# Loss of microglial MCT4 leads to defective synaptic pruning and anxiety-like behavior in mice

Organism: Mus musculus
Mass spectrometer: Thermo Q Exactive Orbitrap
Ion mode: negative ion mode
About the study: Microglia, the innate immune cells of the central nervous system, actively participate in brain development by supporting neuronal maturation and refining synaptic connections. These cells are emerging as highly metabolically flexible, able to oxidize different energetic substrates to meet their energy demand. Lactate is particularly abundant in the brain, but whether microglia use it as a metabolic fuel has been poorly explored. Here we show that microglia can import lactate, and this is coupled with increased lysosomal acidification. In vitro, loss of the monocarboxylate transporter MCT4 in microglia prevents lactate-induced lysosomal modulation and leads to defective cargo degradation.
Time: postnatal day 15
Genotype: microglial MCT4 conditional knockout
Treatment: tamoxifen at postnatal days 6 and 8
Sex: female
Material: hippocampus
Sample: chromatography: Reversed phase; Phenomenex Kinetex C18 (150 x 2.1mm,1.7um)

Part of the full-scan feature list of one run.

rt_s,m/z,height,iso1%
48,652.926,2.3e4,-
48,820.825,2.1e4,-
48,704.918,1.9e4,-
48,542.928,1.9e4,-
48,788.878,1.7e4,-
48,902.831,1.6e4,-
48,748.945,1.5e4,-
48,460.963,1.4e4,-
48,612.853,1.3e4,-
48,314.905,1.2e4,-
48,230.046,1.0e4,-
48,474.940,8.0e4,16
48,680.957,4.6e4,-
48,666.941,4.2e4,-
48,780.891,3.0e4,-
48,764.918,2.8e4,-
48,586.936,2.8e4,-
48,668.899,2.6e4,-
48,556.943,2.5e4,-
48,778.933,2.5e4,-
48,113.992,2.1e4,-
48,794.909,2.1e4,-
48,766.877,2.0e4,-
48,171.026,2.0e4,-
48,292.010,1.8e4,-
48,82.002,1.8e4,-
48,804.853,1.7e4,-
48,700.888,1.7e4,-
48,684.913,1.5e4,-
48,556.907,1.4e4,-
48,802.894,1.3e4,-
48,574.914,1.1e4,-
48,628.830,7.3e3,-
48,390.943,9.0e4,-
48,630.902,7.1e4,-
48,616.886,6.7e4,-
48,488.920,6.4e4,-
48,682.915,6.2e4,-
48,696.931,5.5e4,-
48,712.905,5.2e4,-
48,698.889,5.0e4,-
48,586.897,4.4e4,-
48,570.923,4.4e4,-
48,504.894,4.0e4,-
48,520.907,4.0e4,-
48,632.902,2.9e4,-
48,796.866,2.7e4,-
48,728.878,2.7e4,-
48,752.837,2.5e4,-
48,738.822,2.5e4,-
48,722.848,2.4e4,-
48,588.893,2.2e4,-
48,550.897,1.8e4,-
48,750.902,1.3e4,-
48,97.976,1.2e4,-
48,812.840,8.1e3,-
49,406.916,9.4e4,-
49,548.899,5.8e4,-
49,210.962,5.8e4,-
49,490.914,5.7e4,-
49,460.924,5.3e4,-
49,408.912,5.2e4,-
49,534.884,4.7e4,-
49,137.995,4.3e4,-
49,654.862,4.1e4,-
49,422.891,3.7e4,-
49,640.846,3.7e4,-
49,714.863,3.1e4,-
49,572.918,3.1e4,-
49,542.870,3.0e4,-
49,684.873,3.0e4,-
49,646.876,2.7e4,-
49,116.977,2.7e4,-
49,506.889,2.6e4,-
49,392.901,2.6e4,-
49,602.870,2.4e4,-
49,618.885,2.4e4,-
49,572.859,2.3e4,-
49,474.883,2.2e4,-
49,492.912,2.0e4,-
49,670.836,2.0e4,-
49,714.902,1.9e4,-
49,708.833,1.9e4,-
49,296.958,1.8e4,-
49,520.868,1.8e4,-
49,478.896,1.6e4,-
49,572.881,1.6e4,-
49,536.881,1.6e4,-
49,474.903,1.5e4,-
49,534.903,1.4e4,-
49,490.877,1.4e4,-
49,632.859,1.3e4,-
49,806.811,1.0e4,-
49,490.857,1.0e4,-
49,520.888,9.8e3,-
49,694.857,9.2e3,-
49,544.887,7.6e3,-
49,378.921,8.4e4,-
49,310.934,7.9e4,-
49,324.913,5.1e4,-
49,212.956,4.4e4,-
49,476.898,4.2e4,-
49,226.936,2.8e4,-
49,558.844,2.1e4,-
49,242.950,1.8e4,-
49,312.932,1.8e4,-
49,626.831,1.7e4,-
49,656.820,1.7e4,-
49,310.898,1.5e4,-
49,129.966,1.4e4,-
49,326.911,1.4e4,-
49,724.807,1.2e4,-
50,280.944,6.7e4,-
50,296.918,4.6e4,-
50,376.906,4.4e4,-
50,394.895,3.7e4,-
50,256.947,1.9e4,-
50,160.967,1.9e4,-
50,294.924,1.9e4,-
50,462.883,1.9e4,-
50,392.880,1.7e4,-
50,380.919,1.7e4,-
50,492.873,1.5e4,-
50,354.924,1.4e4,-
50,280.927,1.3e4,-
50,282.942,1.0e4,-
50,173.103,7.5e4,-
50,362.890,4.9e4,-
50,294.903,4.5e4,-
50,364.906,3.7e4,-
50,266.929,2.9e4,-
50,314.980,2.6e4,-
50,378.864,2.4e4,-
50,460.867,2.2e4,-
50,282.903,2.1e4,-
50,430.877,1.9e4,-
50,528.854,1.8e4,-
50,380.880,1.8e4,-
50,446.851,1.8e4,-
50,544.829,1.7e4,-
50,196.946,1.4e4,-
50,334.896,1.2e4,-
50,396.893,1.1e4,-
50,366.903,8.9e3,-
50,242.931,6.5e3,-
51,264.913,8.6e4,-
51,280.887,5.1e4,-
51,248.939,4.9e4,-
51,348.874,3.8e4,-
51,332.901,2.8e4,-
51,236.918,2.5e4,-
51,198.941,2.3e4,-
51,219.014,2.2e4,-
51,364.849,1.9e4,-
51,350.890,1.8e4,-
51,228.064,1.7e4,-
51,320.880,1.7e4,-
51,334.916,1.3e4,-
51,146.951,1.2e4,-
51,282.886,1.1e4,-
51,388.867,1.1e4,-
51,266.911,1.1e4,-
51,187.119,1.0e4,-
51,232.965,9.8e3,-
51,289.067,9.7e3,-
51,172.985,9.6e3,-
51,250.897,8.8e4,-
51,266.872,4.9e4,-
51,304.848,2.5e4,-
51,238.876,2.4e4,-
51,334.859,2.4e4,-
51,306.864,2.4e4,-
51,214.048,2.4e4,-
51,290.890,1.9e4,-
51,304.906,1.8e4,-
51,318.885,1.7e4,-
51,198.074,1.6e4,-
51,350.833,1.4e4,-
51,252.913,1.4e4,-
51,320.822,1.3e4,-
51,416.862,1.1e4,-
51,372.836,1.1e4,-
51,316.926,1.0e4,-
51,266.892,9.4e3,-
51,280.908,9.4e3,-
51,272.969,9.2e3,-
51,296.882,9.2e3,-
51,271.998,8.9e3,-
51,118.929,8.5e3,-
51,207.968,8.2e3,-
51,212.920,7.5e3,-
51,286.874,6.7e3,-
52,160.948,6.7e4,-
52,222.902,5.8e4,-
52,234.923,5.0e4,-
52,168.951,3.7e4,-
52,206.928,3.5e4,-
52,182.909,2.8e4,-
52,196.925,2.4e4,-
52,180.930,2.3e4,-
52,180.951,2.1e4,-
52,123.979,2.0e4,-
52,216.897,1.9e4,-
52,288.875,1.8e4,-
52,152.977,1.8e4,-
52,102.961,1.8e4,-
52,184.925,1.7e4,-
52,300.964,1.5e4,-
52,238.859,1.3e4,-
52,282.866,1.2e4,-
52,268.870,1.1e4,-
52,190.954,1.1e4,-
52,318.864,1.0e4,-
52,237.988,9.8e3,-
52,202.912,9.5e3,-
52,252.895,8.8e3,-
52,125.009,8.2e3,-
52,224.900,8.1e3,-
52,302.890,8.1e3,-
52,102.955,7.8e3,-
52,274.916,6.7e3,-
52,272.901,5.6e3,-
52,162.967,6.8e4,-
52,220.887,6.3e4,-
52,178.941,6.1e4,-
52,192.957,5.5e4,-
52,236.861,5.3e4,-
52,166.935,3.0e4,-
52,200.923,1.9e4,-
52,220.944,1.8e4,-
52,260.879,1.7e4,-
52,276.853,1.6e4,-
52,134.924,1.3e4,-
52,218.949,1.2e4,-
52,188.902,1.2e4,-
52,384.995,1.2e4,-
52,255.987,1.1e4,-
52,232.892,1.1e4,-
52,258.953,1.1e4,-
52,138.940,1.0e4,-
52,216.928,9.3e3,-
52,222.871,8.0e3,-
52,183.017,7.4e3,-
52,244.905,7.3e3,-
52,342.825,7.0e3,-
52,320.843,6.0e3,-
52,300.859,5.1e3,-
52,180.939,5.0e3,-
53,222.134,4.0e4,-
53,150.946,2.9e4,-
53,164.956,2.6e4,-
53,208.118,2.3e4,-
53,204.912,2.2e4,-
53,72.968,2.1e4,-
53,184.001,1.8e4,-
53,198.904,1.7e4,-
53,182.930,1.6e4,-
53,207.998,1.1e4,-
53,303.083,1.1e4,-
53,223.972,8.9e3,-
53,254.874,8.4e3,-
53,118.956,8.2e3,-
53,168.017,8.0e3,-
53,139.974,7.0e3,-
53,270.848,6.9e3,-
53,152.045,6.6e3,-
53,214.927,5.9e3,-
53,100.984,4.8e4,-
53,178.933,2.5e4,-
53,133.013,2.4e4,-
53,194.936,2.3e4,-
53,153.066,1.7e4,-
53,242.979,1.6e4,-
53,230.913,1.5e4,-
53,214.939,1.4e4,-
53,172.928,1.4e4,-
53,194.102,1.3e4,-
53,256.995,1.1e4,-
53,286.948,1.0e4,-
53,200.911,9.5e3,-
53,144.974,9.0e3,-
53,147.048,8.9e3,-
53,118.950,8.4e3,-
53,348.043,8.4e3,-
53,194.876,8.3e3,-
53,167.043,6.9e3,-
53,232.902,6.8e3,-
53,160.060,6.0e3,-
53,256.919,5.8e3,-
53,154.883,5.1e3,-
53,126.055,4.9e3,-
54,142.997,1.6e4,-
54,259.022,1.2e4,-
54,210.913,1.1e4,-
54,323.028,1.0e4,-
54,238.888,9.9e3,-
54,205.035,9.9e3,-
54,254.863,8.6e3,-
54,244.938,8.1e3,-
54,168.042,7.8e3,-
54,236.887,7.3e3,-
54,184.946,6.2e3,-
54,201.135,6.0e3,-
54,169.985,4.8e3,-
54,168.027,1.8e4,-
54,306.076,1.2e4,-
54,229.011,8.1e3,-
54,369.021,7.9e3,-
54,134.915,5.3e3,-
55,226.996,1.4e4,-
55,172.916,1.4e4,-
55,354.061,8.5e3,-
55,208.985,7.3e3,-
55,216.918,7.0e3,-
55,187.108,4.8e3,-
55,94.976,4.8e3,-
56,228.906,6.3e3,-
56,178.962,6.1e3,-
56,154.011,5.2e3,-
57,290.944,1.2e4,-
57,241.059,6.3e3,-
57,172.894,4.5e3,-
57,106.917,4.1e3,-
57,99.027,3.6e3,-
58,305.029,1.5e4,-
58,289.055,1.4e4,-
58,335.061,1.1e4,-
58,351.035,9.7e3,-
58,365.050,9.3e3,-
58,136.961,7.4e3,-
58,268.070,5.8e3,-
58,214.984,4.6e3,-
58,356.103,4.9e3,-
58,345.023,4.8e3,-
58,316.978,4.0e3,-
58,98.954,3.5e3,-
59,227.067,2.4e4,-
59,282.084,2.0e4,-
59,229.998,5.9e3,-
59,362.050,1.1e4,-
59,151.050,6.7e3,-
59,217.011,5.8e3,-
59,212.932,4.8e3,-
59,162.066,3.9e3,-
59,112.003,3.8e3,-
59,217.988,3.1e3,-
60,202.003,5.1e3,-
60,134.046,5.1e4,-
60,212.910,1.1e4,-
60,97.003,1.1e4,-
60,99.990,9.0e3,-
60,171.005,8.0e3,-
60,342.087,7.2e3,-
60,190.975,4.9e3,-
60,262.925,4.3e3,-
61,119.024,8.6e3,-
61,162.980,4.2e3,-
62,215.009,5.1e3,-
62,383.114,5.9e3,-
63,133.039,6.4e3,-
63,213.185,4.5e3,-
64,122.035,4.4e4,-
64,76.968,4.0e4,-
64,148.050,1.9e4,-
64,140.045,1.5e4,-
64,161.979,1.2e4,-
64,138.030,8.4e3,-
64,120.019,8.3e3,-
64,184.937,8.2e3,-
64,122.023,7.4e3,-
64,198.953,6.6e3,-
64,116.923,6.0e3,-
64,175.963,5.9e3,-
64,135.055,5.2e3,-
64,226.948,5.2e3,-
64,167.019,4.5e3,-
64,202.996,4.4e3,-
64,281.910,4.3e3,-
64,180.066,3.7e3,-
64,116.078,3.6e3,-
64,138.066,1.1e4,-
64,237.974,5.4e3,-
64,175.061,4.7e3,-
65,144.974,4.6e3,-
65,174.946,3.0e4,-
65,96.975,1.6e4,-
65,118.040,9.3e3,-
65,166.061,7.9e3,-
65,226.927,7.2e3,-
65,145.051,6.7e3,-
65,67.029,5.7e3,-
65,199.892,5.7e3,-
65,154.904,4.8e3,-
65,99.055,4.6e3,-
65,144.110,4.2e3,-
65,154.974,4.1e3,-
65,222.120,3.8e3,-
65,260.952,3.7e3,-
66,91.029,7.3e4,-
66,72.992,2.4e4,-
